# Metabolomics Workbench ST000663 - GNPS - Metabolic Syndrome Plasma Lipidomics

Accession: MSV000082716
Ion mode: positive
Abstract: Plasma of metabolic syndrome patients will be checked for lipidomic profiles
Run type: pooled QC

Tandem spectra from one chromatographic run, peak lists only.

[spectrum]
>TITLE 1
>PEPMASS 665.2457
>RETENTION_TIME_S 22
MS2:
665.2443(100)
529.2068(37)
315.1327(36)
647.2347(33)
333.1093(32)
315.0973(23)
629.2206(23)
511.1996(16)
587.2115(12)
443.1478(11)
528.1992(10)
268.9970(8)
233.0917(8)
188.0705(7)
461.1559(6)
648.2372(5)
547.2170(5)
500.9873(5)
569.2028(4)
433.0045(3)
500.9231(3)
291.0981(3)
515.0092(3)
605.2175(3)
425.1401(3)
299.1386(2)
186.9958(2)
467.2059(2)

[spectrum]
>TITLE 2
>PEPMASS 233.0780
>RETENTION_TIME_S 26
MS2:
233.0786(100)
150.9782(10)
145.1053(2)
143.0741(2)
128.0557(2)
215.1058(2)
173.0268(2)
130.0558(1)
159.1226(1)
120.0973(1)

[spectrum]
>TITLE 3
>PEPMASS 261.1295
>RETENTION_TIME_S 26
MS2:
261.1288(100)
98.9753(15)
230.0731(13)
202.0863(6)
219.0817(5)
201.0324(5)
243.1494(4)
159.0318(3)
157.1403(3)
117.9893(3)
208.1623(2)
201.0604(2)
167.0751(2)
141.0069(2)
168.0849(2)
244.1083(1)
140.0032(1)

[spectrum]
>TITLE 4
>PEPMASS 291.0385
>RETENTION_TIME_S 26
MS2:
291.0420(100)
232.0763(13)
144.9289(11)
184.9235(8)
69.0692(3)
231.1023(3)
128.9516(2)

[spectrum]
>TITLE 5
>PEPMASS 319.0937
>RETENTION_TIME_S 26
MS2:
319.0945(100)
206.1175(3)
259.0716(3)
301.1137(3)
201.0994(2)
256.1099(2)
169.0869(2)
242.1025(1)
237.0840(1)
237.1172(1)
198.8810(1)
145.0664(1)
302.1088(1)
146.0564(1)
259.1352(1)
144.9243(1)
125.1040(1)
236.9434(1)
197.0740(1)
138.0537(1)
241.0897(1)
59.0613(1)
131.0831(1)

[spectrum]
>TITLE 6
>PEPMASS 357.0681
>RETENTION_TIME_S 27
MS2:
322.1512(100)
275.0654(44)
304.1372(24)
275.1048(23)
275.0717(15)
148.0502(14)
340.1840(13)
59.0706(10)
226.1770(10)
160.0515(9)
146.0692(8)
322.1065(8)
214.9464(7)
204.0714(6)
88.1117(4)

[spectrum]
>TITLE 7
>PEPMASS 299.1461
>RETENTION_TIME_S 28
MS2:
187.0018(100)
130.9384(56)
135.0799(44)
136.0868(41)
282.1394(38)
258.0893(38)
238.9944(20)
108.0909(18)
264.1278(17)
107.0876(14)
243.0619(12)
96.9574(12)
281.1525(12)
253.1217(11)
69.0360(10)
282.1199(9)
246.1191(8)
236.0873(8)
119.0796(8)
111.0451(7)
147.0598(6)
224.0965(5)
221.2408(5)
96.9478(5)
193.0844(5)
83.0548(5)
69.0710(4)
152.0716(4)

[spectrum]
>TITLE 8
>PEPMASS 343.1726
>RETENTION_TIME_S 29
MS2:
343.1775(100)
240.2309(17)
284.1873(7)
163.0747(7)
255.1094(6)
88.1197(6)
326.1569(5)
325.1636(5)
283.1094(5)
326.1849(4)
325.2348(4)
261.1106(4)
308.2629(3)
241.0968(3)
227.1481(3)
219.1121(3)
160.9062(2)
85.0312(2)
137.0692(2)
227.1130(2)
301.1183(2)
148.0503(1)
86.0297(1)
85.0245(1)
81.0713(1)
207.1221(1)
157.0855(1)

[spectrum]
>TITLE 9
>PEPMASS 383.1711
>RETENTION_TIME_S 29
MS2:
383.1702(100)
189.1025(27)
323.1359(19)
131.0848(19)
265.0901(16)
145.1063(16)
366.1751(12)
348.1224(12)
330.2567(12)
323.1093(12)
175.1133(9)
172.9796(9)
366.1495(8)
278.9843(7)
107.0520(7)
221.1002(6)
91.0564(6)
303.2729(4)
158.9002(3)
135.1154(3)

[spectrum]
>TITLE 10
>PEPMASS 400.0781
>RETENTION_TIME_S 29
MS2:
400.0748(100)
383.1666(18)
152.0693(13)
100.1187(9)
88.1114(9)
185.0479(3)
147.0637(3)

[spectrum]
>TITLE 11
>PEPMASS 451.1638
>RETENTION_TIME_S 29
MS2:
451.1588(100)
395.0998(15)
433.1487(10)
331.1284(10)
347.1107(6)
275.0645(6)
434.1624(5)
329.0677(5)
175.0134(4)
210.1187(4)
387.2086(3)
347.0897(3)
180.8929(2)
373.2960(2)
57.0715(1)

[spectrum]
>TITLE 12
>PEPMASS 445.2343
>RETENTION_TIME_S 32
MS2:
445.2378(100)
59.0622(28)
428.1480(5)
410.1344(5)
403.1787(5)
271.2039(5)
124.1202(4)
265.1023(3)
428.1225(2)

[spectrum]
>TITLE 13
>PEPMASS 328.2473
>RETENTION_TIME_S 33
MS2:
293.2097(100)
293.1570(43)
311.2233(40)
311.1726(39)
275.2021(33)
195.1319(23)
283.1820(22)
293.1048(21)
293.1849(18)
265.2041(16)
85.0296(16)
237.1005(15)
215.1137(12)
293.2308(11)
311.1228(11)
147.0824(11)
269.1786(10)
133.1051(9)
209.1162(9)
163.1133(9)
245.1630(8)
193.1273(7)
144.1029(7)
173.1312(7)
159.1149(7)
265.1829(7)
196.1730(6)
99.0498(5)

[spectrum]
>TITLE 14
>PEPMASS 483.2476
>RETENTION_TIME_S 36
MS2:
483.2463(100)
415.2156(52)
69.0452(51)
119.0839(28)
481.6870(15)
135.0791(8)
283.1749(8)
315.2830(4)
281.1373(4)

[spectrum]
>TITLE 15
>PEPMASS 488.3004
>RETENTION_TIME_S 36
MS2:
488.3029(100)
74.0979(32)
415.2201(11)
471.2483(9)
119.0854(7)
417.3551(5)
135.0836(3)
471.3233(2)
281.1467(2)
471.3095(1)
453.2884(1)
193.0500(1)
393.3346(1)

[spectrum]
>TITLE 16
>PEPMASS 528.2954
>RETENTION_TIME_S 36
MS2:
415.2115(100)
119.0856(63)
528.2969(29)
135.0789(21)
281.1377(16)
468.1320(8)

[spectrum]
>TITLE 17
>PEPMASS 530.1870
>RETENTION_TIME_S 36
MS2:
530.1935(100)
341.1157(57)
512.1800(16)
417.2298(10)
342.0954(6)
116.1409(6)
416.2209(5)
296.0949(4)
488.1841(3)
409.1397(3)
314.1067(3)
395.1216(3)
307.0983(3)
301.9927(3)
470.1903(2)
443.1638(2)
410.1466(2)

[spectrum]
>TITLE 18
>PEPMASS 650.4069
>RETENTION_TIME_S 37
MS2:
415.2117(100)
650.4056(83)
219.1734(64)
432.2359(43)
119.0847(20)
135.0805(12)
234.1774(5)
236.2039(4)
417.2210(4)

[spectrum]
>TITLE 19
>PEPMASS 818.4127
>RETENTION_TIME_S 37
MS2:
415.2125(100)
432.2380(50)
818.4196(33)
387.1874(24)
404.2112(13)
119.0855(11)
281.1310(10)
404.1932(6)
135.0803(4)

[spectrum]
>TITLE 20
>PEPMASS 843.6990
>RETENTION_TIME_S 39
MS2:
432.2431(100)
415.2129(90)
416.2152(88)
453.1653(51)
429.3155(26)
428.2794(24)
437.1917(24)
433.2467(24)
421.2144(23)
429.2480(19)
783.3034(18)
429.1973(18)
429.2733(18)
412.2088(16)
119.0857(14)
429.1705(14)
412.3257(13)
429.3000(12)
799.4494(11)
433.2365(9)
454.1763(8)
135.0751(8)
437.1660(5)
433.2677(5)
281.1644(4)

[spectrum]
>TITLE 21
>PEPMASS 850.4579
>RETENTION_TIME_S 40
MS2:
417.2169(100)
416.2151(80)
850.4564(74)
418.2206(69)
434.2430(49)
415.2122(39)
435.2460(37)
433.2419(36)
419.2219(31)
119.0853(18)
432.2375(18)
436.2517(15)
120.0890(10)
281.1382(6)
282.1421(6)
283.1463(5)
135.0798(5)

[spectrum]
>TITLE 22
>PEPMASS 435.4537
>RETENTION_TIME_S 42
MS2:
418.2211(100)
119.0857(26)
120.0892(25)
135.0804(10)
136.0838(10)
121.0928(7)
229.0030(6)
284.1472(5)
137.0866(5)
283.1453(5)
417.2172(4)

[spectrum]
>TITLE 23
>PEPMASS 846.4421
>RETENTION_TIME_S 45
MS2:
415.2118(100)
432.2386(33)
119.0862(11)
846.4421(11)
281.1393(9)

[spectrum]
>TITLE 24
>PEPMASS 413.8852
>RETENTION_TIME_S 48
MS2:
279.1259(100)
263.1299(61)
119.0830(57)
133.0684(15)
111.0435(9)
107.0825(4)

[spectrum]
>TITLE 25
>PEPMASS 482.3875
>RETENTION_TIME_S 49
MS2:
447.3490(100)
429.3347(91)
465.3581(55)
411.3232(41)
401.3460(35)
422.2261(35)
482.3899(14)
283.1741(12)
419.3530(11)
421.2194(11)
385.3118(9)
383.3307(8)
133.0933(8)
187.1490(7)
333.2375(7)
331.2679(7)
465.3826(7)
317.2501(7)
329.2306(6)
315.2247(6)
393.3097(6)
299.2344(6)
387.3381(6)
199.1523(6)
279.2337(5)
283.1901(5)
285.2589(5)
203.1474(4)

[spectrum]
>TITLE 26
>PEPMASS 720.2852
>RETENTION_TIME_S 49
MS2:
306.0816(100)
720.2833(66)
275.0393(63)
158.9752(6)
415.2108(4)

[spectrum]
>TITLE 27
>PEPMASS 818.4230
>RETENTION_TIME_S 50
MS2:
387.1933(100)
415.2122(56)
818.4225(31)
404.2189(22)
432.2393(16)
331.1313(12)
119.0863(6)
281.1367(4)

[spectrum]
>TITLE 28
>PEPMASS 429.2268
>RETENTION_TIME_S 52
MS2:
119.0846(100)
133.1013(95)
369.1880(60)
309.1656(35)
341.2824(16)
208.9482(10)
189.1036(9)
105.0688(9)
107.0842(7)
98.9845(7)
95.0479(6)
83.0472(6)
133.0637(5)
331.1346(4)

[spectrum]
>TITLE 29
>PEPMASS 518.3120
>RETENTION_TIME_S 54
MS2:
415.2104(100)
518.3171(85)
501.2820(56)
119.0854(48)
184.0736(28)
281.1389(14)
135.0799(12)
297.1383(4)

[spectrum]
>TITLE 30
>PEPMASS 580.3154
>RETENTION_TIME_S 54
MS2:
580.3170(100)
450.9932(35)
388.9854(13)
467.0280(12)
88.1133(10)
406.9985(7)
563.2350(3)
197.0916(3)
520.2082(3)
425.0152(3)
328.9459(3)
527.0671(3)
545.3822(3)
390.9680(2)
374.1143(2)
449.0169(2)
166.0931(2)
